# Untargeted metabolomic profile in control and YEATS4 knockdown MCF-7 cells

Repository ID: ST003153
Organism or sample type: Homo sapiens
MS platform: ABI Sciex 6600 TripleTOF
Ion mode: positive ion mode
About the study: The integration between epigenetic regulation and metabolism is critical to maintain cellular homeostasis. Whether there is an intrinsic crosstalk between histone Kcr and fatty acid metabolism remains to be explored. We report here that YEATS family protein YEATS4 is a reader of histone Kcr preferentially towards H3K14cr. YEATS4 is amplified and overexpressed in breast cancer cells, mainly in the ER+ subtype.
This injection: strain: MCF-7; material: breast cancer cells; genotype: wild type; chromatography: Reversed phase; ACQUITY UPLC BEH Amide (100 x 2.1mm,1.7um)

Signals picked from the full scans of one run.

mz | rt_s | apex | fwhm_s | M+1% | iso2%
185.636 | 520 | 1.6e3 | 9 | - | -
409.228 | 527 | 2.6e3 | 7 | 22 | 7
233.664 | 532 | 6.8e3 | 12 | 27 | -
466.321 | 533 | 1.6e3 | 12 | 30 | -
95.063 | 535 | 2.3e3 | 72 | - | -
170.098 | 535 | 1.5e4 | 83 | - | -
83.063 | 536 | 4.3e3 | 79 | - | -
145.012 | 539 | 1.9e3 | 62 | - | -
710.108 | 540 | 1.5e3 | 27 | - | -
252.173 | 550 | 5.9e3 | 10 | 26 | -
503.339 | 551 | 2.0e3 | 9 | - | -
93.047 | 552 | 3.2e3 | 73 | - | -
178.064 | 567 | 2.4e3 | 31 | - | -
118.090 | 567 | 9.0e3 | 88 | - | -
98.978 | 568 | 9.5e3 | 91 | - | -
310.213 | 571 | 2.8e3 | 91 | - | -
122.085 | 571 | 1.5e3 | 76 | - | -
301.152 | 571 | 1.5e3 | 51 | - | -
208.177 | 572 | 5.9e3 | 6 | 15 | -
680.509 | 572 | 1.8e3 | 6 | 51 | 13
237.204 | 573 | 3.4e3 | 8 | - | -
708.542 | 573 | 2.8e3 | 4 | 49 | 16
663.483 | 573 | 2.5e3 | 5 | 54 | 13
560.494 | 573 | 1.7e3 | 4 | 44 | 12
537.417 | 573 | 1.7e3 | 6 | 37 | 14
532.461 | 573 | 1.7e3 | 6 | 37 | -
515.434 | 573 | 1.5e3 | 6 | 31 | 12
169.139 | 573 | 4.2e3 | 21 | - | -
647.486 | 574 | 1.5e3 | 7 | 47 | 13
353.949 | 575 | 2.2e3 | 48 | 7 | -
137.111 | 577 | 1.5e3 | 42 | - | -
130.054 | 586 | 3.0e3 | 27 | - | -
130.163 | 591 | 1.5e3 | 33 | - | -
124.090 | 595 | 1.1e4 | 4 | 6 | -
228.204 | 599 | 1.6e3 | 24 | - | -
239.098 | 616 | 1.8e3 | 34 | - | -
98.073 | 627 | 1.6e3 | 9 | - | -
124.090 | 674 | 1.9e3 | 2 | - | -
